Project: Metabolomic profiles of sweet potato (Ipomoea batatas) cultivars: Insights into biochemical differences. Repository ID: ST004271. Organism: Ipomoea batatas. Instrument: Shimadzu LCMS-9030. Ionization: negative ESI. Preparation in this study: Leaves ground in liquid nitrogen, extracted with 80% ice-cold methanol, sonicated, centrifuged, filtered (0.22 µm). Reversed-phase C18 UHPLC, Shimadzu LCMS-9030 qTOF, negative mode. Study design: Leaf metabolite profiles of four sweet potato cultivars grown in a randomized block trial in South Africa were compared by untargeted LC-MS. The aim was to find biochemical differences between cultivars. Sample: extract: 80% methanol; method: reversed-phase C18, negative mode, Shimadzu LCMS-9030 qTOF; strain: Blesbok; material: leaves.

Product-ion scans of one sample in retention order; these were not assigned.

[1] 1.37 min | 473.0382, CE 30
#m/z | abundance
179.034 | 70
191.057 | 100

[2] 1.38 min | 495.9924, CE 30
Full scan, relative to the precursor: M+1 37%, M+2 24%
#m/z | abundance
221.266 | 100

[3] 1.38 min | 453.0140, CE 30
#m/z | abundance
407.006 | 100

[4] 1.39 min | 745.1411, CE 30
#m/z | abundance
375.075 | 25
391.044 | 100

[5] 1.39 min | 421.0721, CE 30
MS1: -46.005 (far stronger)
#m/z | abundance
135.046 | 9
179.034 | 40
201.016 | 76
375.070 | 100

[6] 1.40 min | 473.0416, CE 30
#m/z | abundance
179.035 | 85
191.056 | 100
375.071 | 71

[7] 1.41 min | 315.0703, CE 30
#m/z | abundance
108.020 | 26
109.029 | 100
123.044 | 46
153.020 | 60
153.053 | 29

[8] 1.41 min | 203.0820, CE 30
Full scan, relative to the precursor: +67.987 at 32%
#m/z | abundance
116.050 | 100

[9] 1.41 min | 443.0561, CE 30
#m/z | abundance
179.034 | 100
191.055 | 53
201.018 | 70
335.700 | 17
375.068 | 94

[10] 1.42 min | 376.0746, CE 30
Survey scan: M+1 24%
#m/z | abundance
179.036 | 32
180.039 | 32
201.017 | 100
202.022 | 52

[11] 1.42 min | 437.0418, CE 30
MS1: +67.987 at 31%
#m/z | abundance
107.860 | 58
216.990 | 100
234.991 | 53
275.026 | 76
391.043 | 52

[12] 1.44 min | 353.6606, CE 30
#m/z | abundance
111.044 | 4
134.036 | 13
135.045 | 92
135.111 | 7
136.048 | 68
161.024 | 5
162.027 | 8
174.049 | 6
179.034 | 31
180.038 | 41
191.056 | 100
192.059 | 90

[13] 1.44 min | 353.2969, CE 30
#m/z | abundance
107.050 | 3
111.044 | 2
117.035 | 2
127.040 | 4
134.037 | 10
135.045 | 83
135.117 | 3
161.024 | 5
171.029 | 2
173.046 | 4
179.035 | 33
191.056 | 100
191.131 | 2
191.144 | 3

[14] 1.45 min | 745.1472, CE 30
#m/z | abundance
391.045 | 100

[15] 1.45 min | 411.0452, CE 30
#m/z | abundance
135.044 | 26
179.034 | 44
201.016 | 100
375.070 | 87

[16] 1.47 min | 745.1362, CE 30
#m/z | abundance
375.073 | 45
391.046 | 100

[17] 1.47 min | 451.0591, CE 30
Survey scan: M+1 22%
#m/z | abundance
179.036 | 86
191.057 | 100

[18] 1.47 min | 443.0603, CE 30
#m/z | abundance
135.045 | 56
179.035 | 54
191.056 | 70
201.017 | 24
375.071 | 100

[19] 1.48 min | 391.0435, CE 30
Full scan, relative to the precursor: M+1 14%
#m/z | abundance
134.037 | 18
135.044 | 25
216.991 | 100

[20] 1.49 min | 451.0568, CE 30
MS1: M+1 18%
#m/z | abundance
135.043 | 25
179.036 | 47
191.056 | 100

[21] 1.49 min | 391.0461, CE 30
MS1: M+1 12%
#m/z | abundance
135.048 | 81
173.002 | 61
216.991 | 100

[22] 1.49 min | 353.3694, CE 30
#m/z | abundance
107.050 | 2
111.045 | 3
127.039 | 5
134.037 | 9
135.045 | 89
135.108 | 2
135.123 | 2
155.034 | 2
161.024 | 4
173.046 | 3
179.035 | 35
191.056 | 100
191.135 | 3
191.150 | 2

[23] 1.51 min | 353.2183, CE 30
#m/z | abundance
107.050 | 2
111.045 | 3
127.039 | 4
133.029 | 1
134.037 | 10
135.045 | 87
135.115 | 4
155.035 | 2
161.024 | 4
173.046 | 4
179.035 | 39
191.056 | 100
191.131 | 2
191.147 | 2

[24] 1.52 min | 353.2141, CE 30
#m/z | abundance
107.050 | 2
111.045 | 2
127.040 | 3
134.037 | 9
135.045 | 85
135.111 | 2
135.126 | 2
155.035 | 2
161.024 | 4
173.046 | 2
179.035 | 33
191.056 | 100
191.131 | 2
191.149 | 3

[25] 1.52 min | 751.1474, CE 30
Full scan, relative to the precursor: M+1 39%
#m/z | abundance
375.069 | 100
751.144 | 10

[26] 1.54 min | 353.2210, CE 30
#m/z | abundance
107.049 | 2
111.045 | 3
127.040 | 2
134.037 | 11
135.045 | 85
135.106 | 2
155.035 | 2
161.024 | 5
171.029 | 1
173.045 | 3
179.035 | 35
191.056 | 100
191.140 | 3
191.148 | 2

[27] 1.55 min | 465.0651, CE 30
#m/z | abundance
179.035 | 45
191.056 | 56
201.019 | 60
375.071 | 100

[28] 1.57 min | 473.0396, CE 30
#m/z | abundance
179.034 | 42
191.057 | 100
375.071 | 72

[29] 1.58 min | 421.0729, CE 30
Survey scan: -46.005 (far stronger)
#m/z | abundance
135.043 | 17
157.028 | 11
164.137 | 6
179.036 | 42
191.056 | 14
201.016 | 93
259.029 | 11
375.070 | 100

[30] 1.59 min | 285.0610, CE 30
#m/z | abundance
108.021 | 100

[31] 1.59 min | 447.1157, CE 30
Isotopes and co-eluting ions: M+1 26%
#m/z | abundance
152.012 | 100
447.119 | 52

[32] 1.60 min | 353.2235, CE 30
#m/z | abundance
109.029 | 1
111.045 | 2
127.040 | 3
134.037 | 8
135.045 | 80
135.102 | 2
135.119 | 2
155.034 | 2
161.024 | 5
173.045 | 4
179.035 | 33
191.056 | 100
191.128 | 2
191.144 | 4

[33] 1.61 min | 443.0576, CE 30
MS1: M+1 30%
#m/z | abundance
179.037 | 30
191.056 | 39
201.015 | 64
375.071 | 100

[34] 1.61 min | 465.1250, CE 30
#m/z | abundance
201.015 | 100

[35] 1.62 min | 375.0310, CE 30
#m/z | abundance
134.037 | 18
135.044 | 23
157.027 | 28
161.024 | 9
179.035 | 26
201.017 | 100

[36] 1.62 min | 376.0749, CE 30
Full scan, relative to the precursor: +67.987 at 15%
#m/z | abundance
201.018 | 66
202.019 | 100

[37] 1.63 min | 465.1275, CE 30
#m/z | abundance
201.018 | 100
233.070 | 53

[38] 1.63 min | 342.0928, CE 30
#m/z | abundance
161.028 | 100
162.026 | 93

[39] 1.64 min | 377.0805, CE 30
#m/z | abundance
355.939 | 100

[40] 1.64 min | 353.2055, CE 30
#m/z | abundance
107.050 | 3
111.045 | 2
127.039 | 4
134.036 | 7
135.045 | 89
135.117 | 2
135.162 | 2
155.036 | 3
161.024 | 4
173.045 | 3
179.035 | 42
191.056 | 100
191.122 | 1
191.913 | 1

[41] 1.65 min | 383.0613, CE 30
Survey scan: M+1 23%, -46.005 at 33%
#m/z | abundance
153.018 | 100
355.077 | 41

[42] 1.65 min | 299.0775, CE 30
#m/z | abundance
137.025 | 100

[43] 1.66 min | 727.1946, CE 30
#m/z | abundance
175.028 | 55
199.023 | 100
303.075 | 73

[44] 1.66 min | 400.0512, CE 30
#m/z | abundance
135.859 | 100

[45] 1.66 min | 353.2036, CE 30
#m/z | abundance
107.050 | 1
111.045 | 3
127.040 | 4
134.037 | 10
135.045 | 88
135.111 | 1
135.130 | 1
155.034 | 3
161.024 | 2
173.045 | 2
179.035 | 33
191.056 | 100
191.133 | 3
191.151 | 2

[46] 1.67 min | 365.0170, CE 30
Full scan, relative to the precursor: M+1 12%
#m/z | abundance
210.992 | 100

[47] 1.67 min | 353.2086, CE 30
#m/z | abundance
104.009 | 2
107.049 | 3
109.030 | 2
127.040 | 6
134.037 | 14
135.045 | 79
135.119 | 2
155.035 | 2
161.024 | 5
173.046 | 3
179.035 | 36
191.056 | 100
191.133 | 3
191.154 | 4

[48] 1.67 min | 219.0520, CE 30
#m/z | abundance
111.009 | 100

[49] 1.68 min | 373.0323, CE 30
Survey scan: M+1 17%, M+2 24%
#m/z | abundance
149.061 | 100
161.023 | 49
175.025 | 49
193.050 | 53
219.029 | 64
233.048 | 56

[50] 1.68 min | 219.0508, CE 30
#m/z | abundance
111.008 | 100

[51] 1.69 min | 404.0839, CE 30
#m/z | abundance
135.045 | 61
161.024 | 100

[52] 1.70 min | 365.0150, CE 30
#m/z | abundance
119.049 | 77
153.020 | 100
210.987 | 76
286.346 | 38

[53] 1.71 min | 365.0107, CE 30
#m/z | abundance
153.017 | 100

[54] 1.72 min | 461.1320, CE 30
#m/z | abundance
167.036 | 100

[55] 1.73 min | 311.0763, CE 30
#m/z | abundance
173.044 | 100

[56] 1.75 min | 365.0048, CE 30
#m/z | abundance
109.028 | 78
120.998 | 100

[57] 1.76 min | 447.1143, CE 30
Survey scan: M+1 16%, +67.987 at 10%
#m/z | abundance
152.011 | 100
163.038 | 13
447.117 | 56

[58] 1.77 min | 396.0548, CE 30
#m/z | abundance
173.046 | 100
268.288 | 31

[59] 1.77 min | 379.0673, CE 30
#m/z | abundance
173.046 | 100

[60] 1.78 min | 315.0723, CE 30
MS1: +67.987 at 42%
#m/z | abundance
153.020 | 100

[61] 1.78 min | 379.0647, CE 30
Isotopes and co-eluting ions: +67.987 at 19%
#m/z | abundance
173.046 | 100

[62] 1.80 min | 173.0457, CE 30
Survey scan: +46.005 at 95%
#m/z | abundance
123.934 | 100

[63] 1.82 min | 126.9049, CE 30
#m/z | abundance
126.905 | 100

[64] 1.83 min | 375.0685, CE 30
#m/z | abundance
201.016 | 100

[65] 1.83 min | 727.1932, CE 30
#m/z | abundance
199.023 | 100

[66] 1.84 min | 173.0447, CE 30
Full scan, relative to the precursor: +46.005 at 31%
#m/z | abundance
137.024 | 100

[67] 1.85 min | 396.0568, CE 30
#m/z | abundance
173.045 | 100

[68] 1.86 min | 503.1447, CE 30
#m/z | abundance
161.023 | 100

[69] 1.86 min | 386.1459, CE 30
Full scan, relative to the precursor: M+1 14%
#m/z | abundance
178.087 | 100

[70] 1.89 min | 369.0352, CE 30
#m/z | abundance
173.047 | 100

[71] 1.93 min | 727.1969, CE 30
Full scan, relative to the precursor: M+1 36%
#m/z | abundance
122.920 | 21
175.024 | 100
199.023 | 57

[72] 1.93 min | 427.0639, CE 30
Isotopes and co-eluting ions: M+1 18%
#m/z | abundance
179.035 | 100

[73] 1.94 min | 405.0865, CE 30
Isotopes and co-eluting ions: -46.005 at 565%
#m/z | abundance
135.045 | 100
149.058 | 23
161.059 | 14
175.024 | 23
179.034 | 26
255.068 | 13
271.095 | 11

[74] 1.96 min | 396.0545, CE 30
#m/z | abundance
137.023 | 37
173.045 | 100

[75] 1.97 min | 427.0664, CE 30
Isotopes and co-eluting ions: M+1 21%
#m/z | abundance
135.046 | 100
179.033 | 65
266.842 | 26

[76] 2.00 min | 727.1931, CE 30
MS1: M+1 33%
#m/z | abundance
175.023 | 58
199.025 | 100
709.187 | 37

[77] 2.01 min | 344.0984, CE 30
#m/z | abundance
136.038 | 100
323.492 | 42

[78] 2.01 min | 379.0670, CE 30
#m/z | abundance
173.046 | 100

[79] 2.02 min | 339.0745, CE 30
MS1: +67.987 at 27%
#m/z | abundance
177.019 | 100

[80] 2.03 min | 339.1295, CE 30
#m/z | abundance
177.020 | 100

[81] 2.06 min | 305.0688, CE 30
#m/z | abundance
130.141 | 100

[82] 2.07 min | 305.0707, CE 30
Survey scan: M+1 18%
#m/z | abundance
140.046 | 100

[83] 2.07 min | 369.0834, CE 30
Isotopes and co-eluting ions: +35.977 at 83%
#m/z | abundance
207.050 | 100

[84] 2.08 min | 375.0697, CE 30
#m/z | abundance
177.020 | 100

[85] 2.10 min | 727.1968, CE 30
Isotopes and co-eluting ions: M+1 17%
#m/z | abundance
175.026 | 79
199.024 | 100
265.190 | 30
655.552 | 28

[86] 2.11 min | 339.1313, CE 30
#m/z | abundance
133.029 | 23
177.019 | 100

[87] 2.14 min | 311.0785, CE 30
#m/z | abundance
173.044 | 100

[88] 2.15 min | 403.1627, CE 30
#m/z | abundance
120.940 | 100

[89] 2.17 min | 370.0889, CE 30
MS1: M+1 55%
#m/z | abundance
189.035 | 11
207.051 | 100
208.053 | 66

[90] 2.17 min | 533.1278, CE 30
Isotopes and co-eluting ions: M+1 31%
#m/z | abundance
149.058 | 41
173.047 | 55
191.055 | 100
508.001 | 44

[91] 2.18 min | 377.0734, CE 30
#m/z | abundance
177.018 | 100
179.034 | 92
